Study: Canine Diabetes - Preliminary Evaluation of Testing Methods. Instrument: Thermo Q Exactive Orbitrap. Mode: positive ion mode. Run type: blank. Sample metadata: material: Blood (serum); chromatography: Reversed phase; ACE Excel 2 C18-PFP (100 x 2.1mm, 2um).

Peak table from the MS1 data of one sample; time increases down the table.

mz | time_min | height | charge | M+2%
142.9618 | 1.33 | 1.1e5 | - | -
139.9631 | 1.34 | 3.4e5 | - | -
142.9619 | 1.37 | 1.2e5 | - | -
142.9615 | 1.41 | 1.1e5 | - | -
124.0393 | 1.42 | 9.4e4 | - | -
107.0702 | 1.45 | 1.4e5 | - | -
124.0968 | 1.45 | 1.3e5 | - | -
142.9618 | 1.49 | 1.2e5 | - | -
124.0392 | 1.53 | 9.8e4 | - | -
130.0978 | 1.53 | 1.1e5 | - | -
146.0923 | 1.57 | 9.6e4 | - | -
142.9613 | 1.63 | 1.1e5 | - | -
97.5337 | 1.63 | 9.7e4 | - | -
115.0465 | 1.63 | 1.8e5 | - | -
175.0275 | 1.64 | 1.1e5 | - | -
197.0117 | 1.64 | 1.6e5 | - | -
106.0412 | 1.64 | 1.2e5 | - | -
115.0390 | 1.64 | 6.8e5 | - | -
114.5308 | 1.65 | 9.6e4 | - | -
129.0547 | 1.65 | 5.4e5 | - | -
125.0319 | 1.68 | 2.6e5 | - | -
142.9618 | 1.70 | 1.2e5 | - | -
89.0710 | 1.71 | 1.0e5 | - | -
157.9736 | 1.73 | 2.3e5 | - | -
140.0679 | 1.76 | 6.0e5 | - | -
115.5204 | 1.76 | 1.2e5 | - | -
155.0311 | 1.76 | 1.1e5 | - | -
142.9616 | 1.77 | 9.6e4 | - | -
152.0314 | 1.77 | 1.5e5 | - | -
134.5337 | 1.78 | 2.2e5 | - | -
110.0601 | 1.82 | 1.2e5 | - | -
169.0466 | 1.82 | 1.1e5 | - | -
128.1069 | 1.84 | 1.1e5 | - | -
142.9615 | 1.85 | 1.1e5 | - | -
124.0395 | 1.85 | 9.3e4 | - | -
121.0719 | 1.86 | 1.7e5 | - | -
298.9786 | 1.86 | 1.3e5 | - | -
145.0225 | 1.86 | 7.1e5 | - | -
293.9994 | 1.86 | 4.8e5 | - | -
255.0112 | 1.86 | 2.5e5 | - | -
116.0244 | 1.86 | 2.3e5 | - | -
215.0161 | 1.86 | 1.4e5 | - | -
220.0325 | 1.86 | 1.1e5 | - | -
129.0181 | 1.86 | 1.1e5 | - | -
169.0358 | 1.87 | 3.3e5 | - | -
244.1115 | 1.87 | 2.1e5 | - | -
215.0771 | 1.87 | 1.9e5 | - | -
435.0477 | 1.87 | 1.8e5 | - | -
269.0169 | 1.87 | 1.4e5 | - | -
317.0506 | 1.87 | 1.0e5 | - | -
243.0178 | 1.87 | 1.9e5 | - | -
210.0604 | 1.87 | 1.4e5 | - | -
133.0316 | 1.87 | 1.4e5 | - | -
283.0061 | 1.88 | 6.4e5 | - | -
139.5172 | 1.88 | 5.3e5 | - | -
278.0272 | 1.88 | 1.5e5 | - | -
270.9835 | 1.88 | 1.2e5 | - | -
236.9997 | 1.88 | 1.1e5 | - | -
128.0094 | 1.88 | 9.7e4 | - | -
125.0184 | 1.88 | 2.7e5 | - | -
247.9985 | 1.88 | 1.6e5 | - | -
149.0243 | 1.88 | 1.2e5 | - | -
119.0894 | 1.88 | 1.8e5 | - | -
142.9618 | 1.89 | 1.0e5 | - | -
142.9620 | 1.93 | 1.1e5 | - | -
137.0457 | 1.95 | 1.3e5 | - | -
159.0275 | 1.95 | 1.0e5 | - | -
142.9618 | 2.05 | 1.0e5 | - | -
140.9615 | 2.06 | 9.2e4 | - | -
104.5233 | 2.14 | 1.4e5 | - | -
142.9619 | 2.15 | 1.2e5 | - | -
124.0394 | 2.22 | 9.4e4 | - | -
224.1104 | 2.24 | 1.8e5 | 1 | -
101.0233 | 2.25 | 1.3e5 | - | -
105.0367 | 2.25 | 7.2e5 | - | -
119.5246 | 2.25 | 2.4e5 | - | -
110.5193 | 2.25 | 1.9e5 | - | -
122.0271 | 2.26 | 2.3e5 | - | -
131.0326 | 2.26 | 1.2e5 | - | -
84.0808 | 2.27 | 2.5e5 | - | -
142.9615 | 2.45 | 9.9e4 | - | -
125.0708 | 2.48 | 1.0e5 | - | -
110.0086 | 2.49 | 1.4e5 | - | -
95.1529 | 2.49 | 9.9e4 | - | -
142.9618 | 2.50 | 1.2e5 | - | -
140.1519 | 2.50 | 1.7e5 | - | -
144.1682 | 2.50 | 1.3e5 | - | -
139.1187 | 2.53 | 1.7e5 | - | -
160.1036 | 2.53 | 2.0e5 | - | -
146.9372 | 2.54 | 1.0e5 | - | -
124.0395 | 2.54 | 9.6e4 | - | -
142.1224 | 2.69 | 1.2e5 | - | -
187.9638 | 2.70 | 1.3e5 | - | -
79.5195 | 2.70 | 1.5e5 | - | -
104.5233 | 2.76 | 1.3e5 | - | -
161.0316 | 2.85 | 1.4e5 | - | -
121.0396 | 2.85 | 5.7e5 | 1 | -
142.9619 | 2.92 | 1.0e5 | - | -
123.0551 | 2.93 | 1.0e5 | - | -
125.0708 | 2.93 | 9.8e4 | - | -
113.0707 | 2.93 | 9.4e4 | - | -
158.1537 | 2.96 | 1.6e5 | - | -
240.1052 | 3.05 | 1.8e5 | 1 | -
129.0541 | 3.06 | 2.0e5 | - | -
137.9867 | 3.06 | 1.2e5 | - | -
142.9619 | 3.08 | 1.1e5 | - | -
129.0542 | 3.12 | 1.9e5 | - | -
153.0519 | 3.17 | 5.0e5 | 1 | -
129.0540 | 3.22 | 1.9e5 | - | -
129.0541 | 3.25 | 2.0e5 | - | -
142.9618 | 3.27 | 9.9e4 | - | -
171.1488 | 3.28 | 3.6e5 | - | -
187.0973 | 3.35 | 2.1e5 | - | -
129.0644 | 3.35 | 1.0e5 | - | -
142.0955 | 3.36 | 5.2e5 | - | -
129.0542 | 3.36 | 2.2e5 | - | -
171.0743 | 3.36 | 7.8e5 | 1 | -
210.0827 | 3.37 | 1.7e5 | - | -
125.0024 | 3.37 | 2.6e5 | - | -
165.0544 | 3.37 | 1.1e5 | - | -
156.0419 | 3.37 | 9.7e4 | - | -
129.0541 | 3.44 | 1.9e5 | - | -
142.9617 | 3.47 | 1.0e5 | - | -
142.9620 | 3.50 | 1.0e5 | - | -
129.0541 | 3.53 | 1.7e5 | - | -
79.5195 | 3.53 | 1.5e5 | - | -
129.0541 | 3.55 | 1.7e5 | - | -
129.0542 | 3.61 | 2.1e5 | - | -
147.0649 | 3.64 | 1.2e5 | - | -
169.0467 | 3.64 | 1.1e5 | - | -
129.0533 | 3.67 | 1.7e5 | - | -
129.0533 | 3.70 | 1.7e5 | - | -
88.5248 | 3.74 | 1.3e5 | - | -
224.1103 | 3.78 | 1.9e5 | - | -
129.0541 | 3.79 | 1.8e5 | - | -
236.1103 | 3.84 | 9.3e4 | - | -
240.1051 | 3.87 | 2.1e5 | - | -
129.0540 | 3.88 | 1.8e5 | - | -
129.0540 | 3.92 | 1.9e5 | - | -
129.0541 | 3.94 | 1.8e5 | - | -
129.0532 | 3.96 | 1.8e5 | - | -
142.9619 | 3.99 | 9.3e4 | - | -
129.0533 | 4.01 | 1.7e5 | - | -
139.0864 | 4.02 | 1.2e5 | - | -
142.9618 | 4.12 | 9.7e4 | - | -
128.0191 | 4.13 | 4.7e5 | - | -
79.5195 | 4.17 | 1.3e5 | - | -
86.9927 | 4.18 | 9.5e4 | - | -
106.9919 | 4.21 | 2.0e5 | - | -
173.0781 | 4.23 | 4.8e5 | - | -
129.0524 | 4.23 | 1.8e5 | - | -
151.0962 | 4.23 | 1.7e5 | - | -
129.0542 | 4.29 | 1.7e5 | - | -
93.0546 | 4.29 | 9.7e4 | - | -
104.5232 | 4.33 | 1.7e5 | - | -
93.0153 | 4.33 | 1.3e5 | - | -
142.9619 | 4.41 | 9.8e4 | - | -
141.9776 | 4.43 | 1.3e5 | - | -
98.9842 | 4.57 | 3.6e5 | - | -
164.9704 | 4.61 | 1.0e5 | - | -
144.9918 | 4.65 | 1.5e5 | - | -
126.9896 | 4.66 | 1.4e5 | - | -
161.9689 | 4.68 | 2.1e5 | - | -
134.9867 | 4.72 | 2.4e5 | - | -
142.9621 | 4.72 | 9.4e4 | - | -
97.0076 | 4.75 | 1.6e5 | - | -
105.0032 | 4.75 | 2.8e5 | - | -
164.9478 | 4.78 | 2.3e5 | - | -
126.9980 | 4.81 | 4.1e5 | - | -
152.9972 | 4.81 | 2.3e5 | - | -
132.9980 | 4.85 | 9.4e4 | - | -
144.9609 | 4.85 | 1.8e5 | - | -
100.1119 | 4.86 | 1.5e5 | - | -
79.5195 | 4.90 | 1.5e5 | - | -
114.9709 | 4.91 | 1.0e5 | - | -
116.9661 | 4.92 | 6.9e5 | - | -
166.9860 | 4.98 | 3.3e5 | - | -
138.9912 | 4.98 | 1.0e5 | - | -
257.2468 | 5.08 | 1.6e5 | - | -
99.0032 | 5.12 | 3.3e5 | - | -
200.9719 | 5.21 | 1.4e5 | - | -
83.0216 | 5.33 | 4.6e5 | - | -
176.9802 | 5.35 | 1.3e5 | - | -
142.9621 | 5.36 | 9.9e4 | - | -
79.5195 | 5.53 | 1.5e5 | - | -
104.5232 | 5.53 | 1.3e5 | - | -
126.0271 | 5.57 | 9.7e4 | - | -
187.9864 | 5.57 | 1.1e5 | - | -
152.0703 | 5.62 | 4.7e5 | - | -
138.9858 | 5.73 | 1.1e5 | - | -
122.0191 | 5.74 | 5.3e5 | - | -
122.5470 | 5.83 | 2.7e5 | - | -
90.0551 | 5.85 | 3.3e5 | - | -
120.1276 | 5.87 | 2.1e5 | - | -
227.1878 | 5.87 | 2.1e5 | - | -
129.0545 | 5.87 | 1.3e5 | - | -
140.1430 | 5.87 | 5.3e5 | 1 | -
128.6408 | 5.87 | 3.4e5 | - | -
256.2739 | 5.87 | 2.5e5 | 1 | -
205.2164 | 5.87 | 1.4e5 | 2 | -
